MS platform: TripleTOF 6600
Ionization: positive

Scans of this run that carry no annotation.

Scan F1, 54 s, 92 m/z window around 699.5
(119.102,25),
(155.077,43),
(157.076,15),
(476.084,6),
(608.182,5),
(614.202,6),
(623.150,6),
(624.161,18),
(625.151,5),
(630.165,5),
(646.156,5),
(719.357,7),
(735.378,100),
(736.377,36),
(736.418,6),
(737.369,10),
(738.376,35),
(739.380,14)

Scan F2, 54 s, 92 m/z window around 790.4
(119.100,36),
(119.109,19),
(155.078,100),
(157.077,20),
(405.084,18),
(442.145,21),
(501.880,18),
(537.166,12),
(608.184,16),
(614.188,13),
(757.359,81),
(758.378,14),
(759.356,24),
(760.357,36),
(761.368,13),
(773.338,15),
(776.310,12),
(779.341,15)

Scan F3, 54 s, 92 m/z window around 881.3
(119.101,44),
(155.076,100),
(157.075,28),
(250.101,12),
(403.084,19),
(405.074,12),
(407.072,11),
(442.145,14),
(500.105,14),
(532.956,11),
(536.041,11),
(646.132,11),
(657.100,13),
(666.134,13),
(668.141,11),
(811.269,12),
(826.238,13),
(909.431,11)

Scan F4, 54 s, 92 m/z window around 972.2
(119.102,48),
(155.077,100),
(157.075,13),
(308.071,13),
(345.129,11),
(403.079,11),
(405.090,15),
(440.147,11),
(445.788,12),
(461.049,14),
(500.100,13),
(500.128,12),
(502.104,13),
(537.172,19),
(759.014,11),
(780.596,11),
(787.170,15),
(798.301,15)

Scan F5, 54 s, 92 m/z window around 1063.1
(119.102,53),
(155.077,100),
(157.075,19),
(441.798,12),
(500.104,19),
(534.991,13),
(536.965,12),
(593.131,13),
(597.150,27),
(613.768,11),
(615.185,11),
(627.974,24),
(690.136,18),
(705.044,14),
(715.652,15),
(724.058,12),
(729.226,15),
(1014.311,16)

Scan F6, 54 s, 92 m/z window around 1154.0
(119.100,60),
(155.077,100),
(157.078,26),
(403.087,15),
(405.085,26),
(500.104,16),
(502.110,20),
(550.051,15),
(552.054,23),
(558.070,19),
(560.060,22),
(597.132,16),
(614.198,18),
(665.730,14),
(690.115,24),
(690.148,17),
(859.157,13),
(974.066,13)

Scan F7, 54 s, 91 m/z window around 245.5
(149.021,9),
(160.025,10),
(196.002,14),
(206.032,40),
(206.118,89),
(207.029,28),
(207.121,12),
(210.966,12),
(223.060,73),
(224.062,13),
(225.055,10),
(235.199,25),
(250.058,9),
(267.111,10),
(281.048,27),
(285.622,100),
(286.124,24),
(288.199,56)

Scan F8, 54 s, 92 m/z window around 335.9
(196.000,6),
(253.960,6),
(265.121,8),
(281.051,100),
(281.094,12),
(282.050,25),
(283.046,18),
(297.080,70),
(298.079,19),
(299.067,27),
(300.062,7),
(301.096,5),
(308.086,45),
(317.076,50),
(319.073,13),
(319.137,17),
(355.067,6),
(371.097,7)

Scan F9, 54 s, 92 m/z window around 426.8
(119.101,30),
(122.078,58),
(155.077,50),
(317.075,17),
(355.025,20),
(370.993,41),
(372.992,21),
(406.974,22),
(408.307,16),
(409.013,23),
(428.970,15),
(431.256,96),
(432.260,19),
(439.272,63),
(449.789,15),
(453.238,21),
(457.248,100),
(462.255,52)

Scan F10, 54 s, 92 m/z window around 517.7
(119.102,38),
(155.078,66),
(371.795,32),
(430.947,13),
(441.798,100),
(442.801,30),
(443.798,26),
(445.790,75),
(445.816,19),
(446.792,23),
(447.797,13),
(454.834,17),
(459.806,19),
(463.802,27),
(484.232,17),
(485.212,45),
(500.849,17),
(563.296,15)

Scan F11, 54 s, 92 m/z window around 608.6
(119.101,14),
(155.079,26),
(252.104,9),
(319.132,8),
(454.840,11),
(500.845,41),
(501.842,10),
(513.896,10),
(553.214,8),
(559.897,49),
(560.892,14),
(561.889,9),
(570.241,100),
(571.242,24),
(571.275,7),
(592.221,33),
(593.218,10),
(608.187,12)

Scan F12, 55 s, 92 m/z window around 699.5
(119.102,52),
(122.078,15),
(155.077,100),
(157.076,30),
(442.150,14),
(476.084,13),
(608.184,24),
(624.148,37),
(625.168,19),
(630.160,19),
(646.151,15),
(666.138,16),
(735.381,91),
(736.364,17),
(736.391,18),
(738.366,57),
(738.386,20),
(739.375,17)

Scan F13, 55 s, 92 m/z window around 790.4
(119.100,36),
(119.111,20),
(155.076,100),
(157.074,35),
(345.126,19),
(403.082,13),
(407.079,15),
(440.152,12),
(608.190,14),
(631.164,15),
(640.654,12),
(648.137,15),
(757.355,34),
(760.355,56),
(773.323,12),
(777.327,15),
(784.334,22),
(791.278,13)

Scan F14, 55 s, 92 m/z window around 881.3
(119.102,40),
(155.077,100),
(157.075,30),
(250.113,8),
(347.128,8),
(368.010,11),
(405.069,11),
(440.149,10),
(442.143,16),
(444.161,10),
(502.021,9),
(502.102,15),
(530.959,13),
(537.168,12),
(539.174,9),
(606.847,8),
(692.567,10),
(730.780,8)

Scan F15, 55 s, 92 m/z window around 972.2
(119.102,50),
(155.076,100),
(157.072,21),
(157.083,12),
(250.102,14),
(405.085,20),
(421.947,11),
(495.874,11),
(496.900,11),
(500.123,13),
(514.991,18),
(592.891,14),
(646.152,15),
(688.106,11),
(709.065,16),
(809.640,10),
(822.251,19),
(858.437,13)

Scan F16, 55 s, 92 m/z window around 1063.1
(119.103,58),
(155.078,100),
(157.073,24),
(403.087,18),
(405.082,10),
(461.058,11),
(500.100,13),
(516.970,9),
(537.181,13),
(539.186,11),
(558.053,13),
(560.056,15),
(593.126,11),
(615.253,10),
(690.130,11),
(692.693,10),
(723.914,13),
(970.266,10)

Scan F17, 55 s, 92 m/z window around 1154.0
(119.100,44),
(119.110,32),
(155.076,100),
(157.073,31),
(405.081,19),
(440.174,15),
(465.032,30),
(552.053,19),
(556.080,16),
(558.070,19),
(576.038,19),
(597.128,18),
(632.197,16),
(651.745,17),
(692.157,15),
(754.112,17),
(764.989,15),
(917.275,16)

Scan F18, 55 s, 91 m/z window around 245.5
(160.026,16),
(177.955,20),
(183.899,30),
(185.895,22),
(196.003,31),
(206.032,46),
(206.119,81),
(207.029,39),
(223.062,100),
(224.061,17),
(235.200,32),
(253.960,18),
(267.059,19),
(281.048,40),
(285.623,96),
(286.125,28),
(288.201,47),
(289.001,18)

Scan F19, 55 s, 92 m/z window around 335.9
(196.001,6),
(210.966,5),
(253.960,5),
(265.123,6),
(281.052,100),
(281.094,9),
(282.051,23),
(283.046,16),
(297.081,59),
(298.080,17),
(299.066,26),
(308.086,43),
(317.076,41),
(319.073,12),
(319.137,18),
(320.146,5),
(355.066,5),
(371.096,7)

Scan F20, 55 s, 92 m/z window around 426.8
(119.101,55),
(122.079,84),
(144.059,38),
(155.078,71),
(355.021,34),
(370.991,54),
(392.993,33),
(406.972,45),
(408.973,35),
(426.080,28),
(426.971,43),
(428.972,39),
(431.258,78),
(439.271,38),
(445.792,30),
(449.789,32),
(457.244,100),
(462.250,55)

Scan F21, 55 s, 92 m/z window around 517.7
(119.103,49),
(122.077,22),
(144.058,14),
(155.078,72),
(157.073,15),
(371.792,20),
(439.801,16),
(441.797,100),
(442.801,33),
(443.796,22),
(445.794,94),
(446.798,19),
(447.796,19),
(454.843,16),
(459.813,36),
(460.805,15),
(463.804,16),
(485.208,22)

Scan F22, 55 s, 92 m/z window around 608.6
(119.101,19),
(155.078,30),
(454.842,25),
(498.859,10),
(500.845,58),
(501.845,19),
(501.867,11),
(502.848,12),
(513.893,17),
(557.900,18),
(559.894,100),
(560.892,28),
(560.914,13),
(561.894,19),
(570.237,81),
(571.239,14),
(592.219,27),
(593.229,10)

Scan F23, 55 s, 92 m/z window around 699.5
(119.101,61),
(155.076,100),
(157.075,24),
(500.844,12),
(536.812,12),
(537.169,11),
(538.820,12),
(587.917,11),
(592.219,16),
(608.179,11),
(614.188,12),
(623.160,10),
(624.158,28),
(668.117,12),
(735.389,32),
(736.374,15),
(738.377,50),
(739.364,11)

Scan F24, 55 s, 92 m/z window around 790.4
(119.104,48),
(155.079,100),
(157.076,28),
(250.101,11),
(381.973,11),
(403.093,10),
(405.081,18),
(444.143,17),
(537.175,11),
(603.752,9),
(608.206,18),
(656.882,11),
(712.680,10),
(757.341,9),
(757.361,25),
(760.361,15),
(773.304,11),
(782.339,12)

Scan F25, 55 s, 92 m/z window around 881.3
(119.100,61),
(155.079,100),
(157.073,29),
(345.126,14),
(405.072,21),
(407.072,14),
(440.158,22),
(442.152,18),
(444.144,17),
(475.912,14),
(500.109,15),
(519.002,12),
(535.186,14),
(538.993,16),
(646.140,15),
(675.809,11),
(684.705,11),
(700.900,11)

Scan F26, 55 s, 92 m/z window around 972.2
(119.100,50),
(155.078,100),
(157.075,17),
(345.129,14),
(347.122,13),
(403.085,18),
(405.075,16),
(407.076,13),
(440.150,14),
(442.144,24),
(530.959,14),
(537.180,15),
(630.884,13),
(645.665,20),
(675.853,12),
(680.710,12),
(718.742,15),
(752.586,13)

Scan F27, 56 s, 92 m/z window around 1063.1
(119.100,100),
(155.077,94),
(155.090,43),
(157.072,40),
(403.083,22),
(405.082,19),
(442.139,17),
(500.110,20),
(504.093,20),
(513.877,21),
(535.177,19),
(537.855,34),
(593.138,18),
(595.154,20),
(651.749,21),
(678.645,17),
(780.682,20),
(936.504,19)

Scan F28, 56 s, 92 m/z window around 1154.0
(119.104,53),
(155.078,100),
(157.075,36),
(500.113,17),
(502.114,18),
(512.971,15),
(537.180,13),
(593.126,16),
(631.997,14),
(653.107,20),
(712.727,15),
(712.785,13),
(719.746,14),
(754.727,16),
(785.731,16),
(928.699,16),
(980.621,16),
(1106.953,21)

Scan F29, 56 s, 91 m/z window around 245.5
(167.926,18),
(177.955,21),
(183.899,36),
(185.897,24),
(193.927,17),
(196.001,23),
(206.031,15),
(206.118,16),
(207.031,22),
(223.063,57),
(224.926,14),
(235.200,14),
(249.050,33),
(267.060,100),
(281.049,19),
(285.624,21),
(289.002,15),
(289.041,22)

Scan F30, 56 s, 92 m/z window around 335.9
(196.003,7),
(210.966,9),
(246.941,6),
(260.924,6),
(265.121,6),
(281.049,100),
(281.094,8),
(282.048,24),
(283.046,15),
(297.080,68),
(298.079,19),
(299.068,25),
(308.086,41),
(317.076,37),
(319.072,12),
(319.137,9),
(355.066,7),
(371.098,8)

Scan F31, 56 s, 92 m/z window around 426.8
(119.100,22),
(122.079,100),
(155.079,39),
(267.060,75),
(305.007,28),
(355.018,16),
(370.994,29),
(406.968,18),
(409.014,16),
(410.110,23),
(412.093,23),
(426.079,71),
(431.263,17),
(439.216,27),
(442.053,46),
(448.066,20),
(449.785,17),
(457.247,34)

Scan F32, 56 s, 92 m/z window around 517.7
(119.102,28),
(122.080,19),
(155.077,45),
(157.073,11),
(371.791,16),
(439.810,13),
(441.799,100),
(442.798,27),
(443.796,22),
(445.793,73),
(446.791,13),
(459.813,20),
(460.816,11),
(463.802,20),
(464.033,13),
(479.998,14),
(485.206,11),
(500.853,19)

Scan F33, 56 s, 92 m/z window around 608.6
(119.102,15),
(155.077,23),
(157.075,8),
(454.839,24),
(455.843,9),
(498.850,9),
(500.843,67),
(501.845,17),
(502.849,10),
(513.884,16),
(514.890,9),
(557.896,9),
(559.892,100),
(560.893,30),
(561.888,17),
(562.898,8),
(570.239,21),
(592.213,12)

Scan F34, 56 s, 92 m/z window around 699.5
(119.100,42),
(155.077,100),
(157.074,16),
(403.085,11),
(405.077,10),
(468.914,12),
(476.899,10),
(517.837,9),
(548.837,11),
(549.890,11),
(620.938,11),
(668.938,13),
(674.940,10),
(678.920,10),
(735.366,12),
(735.400,10),
(738.375,14),
(739.378,12)

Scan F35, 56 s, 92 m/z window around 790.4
(119.102,72),
(155.078,100),
(157.073,37),
(345.125,10),
(403.082,11),
(407.080,17),
(458.869,12),
(516.826,17),
(575.908,10),
(598.987,9),
(623.061,9),
(628.731,12),
(640.807,9),
(664.779,12),
(674.973,9),
(690.911,19),
(754.912,11),
(758.361,10)

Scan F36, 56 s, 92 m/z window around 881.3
(119.100,47),
(155.077,100),
(157.073,20),
(345.127,10),
(405.085,15),
(407.078,17),
(500.110,10),
(500.996,9),
(619.762,11),
(620.780,10),
(641.913,11),
(667.888,13),
(668.919,10),
(669.938,11),
(674.943,20),
(684.905,13),
(687.903,12),
(694.924,13)

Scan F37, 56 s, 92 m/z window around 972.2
(119.101,65),
(155.078,100),
(157.073,16),
(516.831,17),
(537.179,19),
(620.703,18),
(664.858,16),
(669.836,16),
(674.940,20),
(680.971,16),
(686.719,30),
(690.920,30),
(696.977,18),
(702.711,24),
(708.813,16),
(796.545,17),
(796.744,19),
(899.779,18)

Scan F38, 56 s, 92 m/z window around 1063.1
(119.102,60),
(155.078,100),
(157.076,30),
(461.037,24),
(465.048,30),
(500.129,39),
(652.979,23),
(658.994,31),
(668.943,24),
(674.954,56),
(679.848,24),
(687.976,28),
(690.944,25),
(692.782,24),
(725.912,25),
(752.708,38),
(802.846,23),
(1052.915,23)

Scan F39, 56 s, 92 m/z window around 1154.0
(119.100,47),
(155.079,100),
(157.073,25),
(556.086,22),
(647.966,20),
(680.970,29),
(681.943,20),
(682.856,23),
(690.917,23),
(698.841,25),
(718.745,21),
(762.897,22),
(807.696,20),
(891.669,29),
(950.659,24),
(978.741,20),
(994.914,25),
(1136.700,29)

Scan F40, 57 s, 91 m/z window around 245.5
(167.925,4),
(177.954,4),
(183.898,7),
(185.897,5),
(193.927,5),
(196.003,3),
(207.030,4),
(223.062,10),
(246.944,3),
(249.050,30),
(250.054,3),
(260.925,4),
(262.921,4),
(267.061,100),
(268.063,10),
(281.048,4),
(289.040,19)

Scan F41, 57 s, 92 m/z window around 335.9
(210.966,8),
(246.945,8),
(260.924,14),
(262.922,12),
(281.051,100),
(282.048,25),
(283.044,15),
(297.079,72),
(298.079,19),
(299.069,28),
(305.007,29),
(308.087,46),
(311.022,14),
(317.074,32),
(319.073,9),
(326.108,22),
(356.956,12),
(371.099,8)

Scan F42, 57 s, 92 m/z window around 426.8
(122.079,74),
(155.078,9),
(249.049,13),
(267.061,100),
(268.062,9),
(305.006,42),
(326.990,12),
(384.015,13),
(388.132,20),
(410.103,24),
(412.092,22),
(426.078,82),
(427.082,10),
(439.217,16),
(441.048,9),
(442.052,44),
(448.061,13),
(464.031,8)

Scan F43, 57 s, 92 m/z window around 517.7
(119.103,23),
(122.078,19),
(155.077,32),
(267.057,19),
(289.041,100),
(384.949,15),
(441.049,16),
(441.798,51),
(442.801,17),
(443.800,15),
(445.790,40),
(448.060,19),
(459.807,14),
(464.033,16),
(480.004,21),
(495.972,16),
(555.093,35),
(557.075,33)

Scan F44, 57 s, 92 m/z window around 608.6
(155.077,19),
(311.022,24),
(454.835,28),
(500.845,90),
(501.846,38),
(513.887,20),
(559.891,70),
(560.897,28),
(571.058,100),
(577.068,32),
(579.060,20),
(586.029,26),
(587.029,39),
(593.042,72),
(599.058,24),
(609.012,27),
(615.018,32),
(637.006,20)

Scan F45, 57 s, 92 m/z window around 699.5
(119.102,42),
(155.078,98),
(157.073,25),
(533.921,20),
(608.009,35),
(609.007,100),
(615.015,32),
(623.963,22),
(624.974,60),
(630.988,32),
(646.962,32),
(652.963,24),
(658.979,67),
(662.930,34),
(668.943,78),
(674.954,72),
(680.968,28),
(684.918,41)

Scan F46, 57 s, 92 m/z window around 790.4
(119.103,63),
(155.078,80),
(630.990,87),
(645.018,45),
(646.953,52),
(652.964,51),
(662.926,40),
(668.935,60),
(674.961,100),
(678.911,44),
(684.914,72),
(690.923,61),
(691.926,40),
(697.934,40),
(700.899,46),
(706.895,39),
(715.898,37),
(716.858,45)

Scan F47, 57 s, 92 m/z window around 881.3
(155.077,48),
(593.036,61),
(599.059,37),
(601.035,36),
(609.010,44),
(615.019,100),
(615.048,39),
(621.034,43),
(629.985,31),
(630.983,97),
(636.993,74),
(638.993,39),
(643.014,29),
(646.953,48),
(652.969,90),
(658.975,90),
(674.945,45),
(690.919,31)

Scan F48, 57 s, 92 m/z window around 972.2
(155.076,23),
(629.984,31),
(638.977,20),
(644.996,24),
(658.975,26),
(667.939,38),
(668.943,72),
(669.944,30),
(673.943,28),
(674.951,100),
(680.974,61),
(684.908,46),
(690.920,70),
(700.882,21),
(706.893,28),
(950.966,26),
(962.992,37),
(984.979,23)

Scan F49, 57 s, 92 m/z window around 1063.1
(119.101,41),
(289.040,45),
(601.041,100),
(629.987,67),
(630.992,41),
(658.986,47),
(674.954,67),
(680.975,63),
(690.921,39),
(696.940,48),
(706.895,62),
(958.936,41),
(978.938,56),
(984.965,53),
(994.934,44),
(1000.932,45),
(1016.895,39),
(1043.854,41)

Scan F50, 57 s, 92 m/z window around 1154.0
(155.078,74),
(601.045,43),
(629.994,60),
(630.988,46),
(636.995,54),
(644.991,43),
(645.955,41),
(658.982,72),
(669.946,57),
(674.950,81),
(676.956,49),
(680.968,100),
(704.887,56),
(706.909,47),
(935.003,47),
(988.924,46),
(1016.912,48),
(1043.889,47)

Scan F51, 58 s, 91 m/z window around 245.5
(249.052,37),
(250.053,3),
(267.063,100),
(268.065,8),
(289.043,15)

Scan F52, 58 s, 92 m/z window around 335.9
(281.049,69),
(282.049,19),
(283.047,11),
(297.081,55),
(298.078,14),
(299.069,19),
(305.008,64),
(308.085,38),
(311.024,20),
(317.074,11),
(320.979,18),
(323.016,12),
(326.110,100),
(327.110,11),
(356.956,31),
(358.954,12),
(380.029,8),
(384.020,12)

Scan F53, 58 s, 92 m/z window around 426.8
(122.080,63),
(249.049,20),
(267.061,100),
(268.064,10),
(305.006,35),
(384.019,10),
(388.135,35),
(410.102,14),
(412.094,15),
(412.970,7),
(426.080,59),
(427.084,9),
(439.216,23),
(441.051,7),
(442.053,39),
(443.056,6),
(444.054,6),
(448.060,7)

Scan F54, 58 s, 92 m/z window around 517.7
(122.079,3),
(267.060,19),
(289.042,100),
(290.046,9),
(441.046,5),
(441.792,4),
(445.792,4),
(464.023,3),
(479.995,4),
(485.206,4),
(555.091,56),
(556.090,13),
(557.075,26),
(558.080,5)

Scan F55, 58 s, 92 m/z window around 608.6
(267.059,13),
(305.007,12),
(311.023,17),
(326.105,6),
(571.062,100),
(572.065,17),
(577.071,21),
(579.057,12),
(586.027,28),
(587.032,50),
(588.033,11),
(593.041,38),
(594.044,8),
(599.053,7),
(608.006,8),
(609.013,20),
(615.026,10),
(630.995,9)

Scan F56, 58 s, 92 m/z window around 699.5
(557.074,33),
(571.062,49),
(586.022,48),
(587.034,32),
(593.032,34),
(595.021,25),
(608.001,50),
(609.009,100),
(610.011,26),
(611.007,24),
(615.018,30),
(623.971,60),
(624.978,92),
(640.945,28),
(645.954,30),
(646.962,23),
(662.927,33),
(668.943,30)

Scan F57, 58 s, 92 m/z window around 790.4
(289.043,10),
(571.062,100),
(572.064,17),
(626.976,7),
(630.984,11),
(640.952,18),
(644.952,6),
(646.951,12),
(648.949,8),
(661.943,8),
(662.920,8),
(663.923,8),
(668.934,7),
(678.904,9),
(684.898,7),
(690.922,7),
(694.877,7),
(700.884,6)

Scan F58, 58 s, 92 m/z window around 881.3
(593.041,100),
(594.039,25),
(595.024,28),
(599.050,36),
(601.030,29),
(609.007,65),
(615.021,91),
(617.004,31),
(621.036,23),
(624.976,37),
(629.986,31),
(630.991,71),
(631.990,21),
(637.006,48),
(645.960,24),
(646.958,35),
(652.972,42),
(658.986,23)

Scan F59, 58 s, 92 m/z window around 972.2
(289.040,36),
(608.005,26),
(609.008,23),
(629.991,22),
(630.987,22),
(662.930,19),
(663.935,28),
(664.940,24),
(667.933,43),
(668.941,100),
(669.951,31),
(673.954,21),
(674.959,64),
(678.892,21),
(683.905,22),
(684.914,53),
(690.919,38),
(700.882,25)

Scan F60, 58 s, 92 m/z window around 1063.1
(289.040,92),
(326.104,49),
(555.091,24),
(592.161,21),
(601.038,59),
(608.009,20),
(615.024,25),
(621.029,25),
(625.990,20),
(629.995,100),
(630.989,47),
(637.010,33),
(652.967,32),
(683.904,20),
(684.904,21),
(978.949,21),
(980.941,20),
(1004.886,24)

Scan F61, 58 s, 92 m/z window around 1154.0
(289.043,33),
(601.034,34),
(609.005,37),
(629.983,33),
(630.991,62),
(636.996,54),
(652.971,100),
(658.985,77),
(667.934,41),
(668.944,53),
(897.053,38),
(913.004,39),
(919.018,62),
(920.018,44),
(920.997,36),
(933.983,32),
(934.985,63),
(935.991,41)

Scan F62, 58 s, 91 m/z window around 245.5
(249.053,44),
(267.066,100),
(268.067,4),
(289.043,13)

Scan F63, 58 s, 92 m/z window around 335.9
(281.049,17),
(282.049,5),
(297.080,11),
(298.080,3),
(299.068,4),
(302.968,3),
(305.008,30),
(308.087,9),
(311.023,5),
(320.979,9),
(323.016,4),
(326.110,100),
(327.111,11),
(337.981,4),
(356.955,12),
(358.953,4),
(380.029,3),
(384.017,3)

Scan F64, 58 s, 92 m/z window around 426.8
(122.079,65),
(249.050,29),
(267.061,100),
(268.063,9),
(305.007,26),
(384.016,9),
(388.133,26),
(410.103,10),
(412.093,8),
(421.204,9),
(426.080,41),
(439.216,46),
(440.219,10),
(441.049,8),
(442.053,40),
(443.054,9),
(444.054,8),
(469.214,6)

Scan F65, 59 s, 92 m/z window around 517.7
(249.051,8),
(267.061,43),
(268.063,4),
(289.043,100),
(290.046,9),
(555.094,55),
(556.094,13),
(557.078,23),
(558.080,4)

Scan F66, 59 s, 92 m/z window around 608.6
(267.060,8),
(305.009,15),
(311.025,13),
(326.109,8),
(388.134,6),
(569.023,5),
(571.063,100),
(572.066,18),
(577.074,11),
(579.056,7),
(586.028,31),
(587.036,61),
(588.038,12),
(589.036,7),
(593.043,18),
(608.007,6),
(609.014,14),
(647.405,5)

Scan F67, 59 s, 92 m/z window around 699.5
(289.039,20),
(557.072,30),
(571.062,34),
(586.023,52),
(587.032,43),
(593.030,21),
(595.016,19),
(608.009,70),
(609.009,100),
(610.009,27),
(611.005,29),
(623.974,79),
(624.980,91),
(625.987,23),
(639.947,30),
(640.952,43),
(645.959,19),
(662.933,35)

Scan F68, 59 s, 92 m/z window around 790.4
(267.060,5),
(289.041,9),
(555.086,11),
(556.085,4),
(557.077,11),
(571.064,100),
(572.065,17),
(640.951,5)

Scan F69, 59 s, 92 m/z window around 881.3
(571.060,19),
(577.068,26),
(579.057,22),
(587.034,22),
(593.042,100),
(594.048,25),
(595.027,25),
(599.049,18),
(608.005,18),
(609.010,71),
(610.015,17),
(615.025,48),
(623.976,22),
(624.983,49),
(629.990,17),
(630.995,37),
(640.953,22),
(646.963,23)

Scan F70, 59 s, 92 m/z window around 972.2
(289.042,56),
(326.109,44),
(555.098,34),
(608.007,51),
(609.012,68),
(624.986,32),
(629.986,31),
(630.990,32),
(662.932,36),
(663.938,48),
(664.938,37),
(667.937,40),
(668.944,100),
(674.953,50),
(678.900,42),
(683.906,27),
(684.911,54),
(944.960,30)

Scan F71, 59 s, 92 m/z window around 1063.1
(289.039,75),
(326.107,26),
(555.095,23),
(571.060,18),
(579.055,20),
(601.032,77),
(608.011,20),
(615.025,18),
(625.996,30),
(629.991,100),
(630.992,31),
(636.999,18),
(645.970,20),
(651.963,19),
(652.975,19),
(941.991,15),
(972.937,22),
(982.901,16)

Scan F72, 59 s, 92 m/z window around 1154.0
(593.036,39),
(609.011,100),
(615.023,28),
(630.990,75),
(637.002,34),
(646.968,33),
(652.970,73),
(658.987,36),
(667.939,31),
(668.941,32),
(897.041,40),
(913.018,58),
(919.024,52),
(921.012,34),
(927.023,32),
(928.987,42),
(934.995,70),
(935.986,35)

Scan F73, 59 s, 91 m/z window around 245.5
(249.053,49),
(267.066,100),
(268.066,3),
(289.042,9)

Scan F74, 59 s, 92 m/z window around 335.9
(281.048,8),
(294.021,3),
(297.079,5),
(305.008,15),
(308.085,4),
(320.979,5),
(326.110,100),
(327.110,10),
(356.956,6)
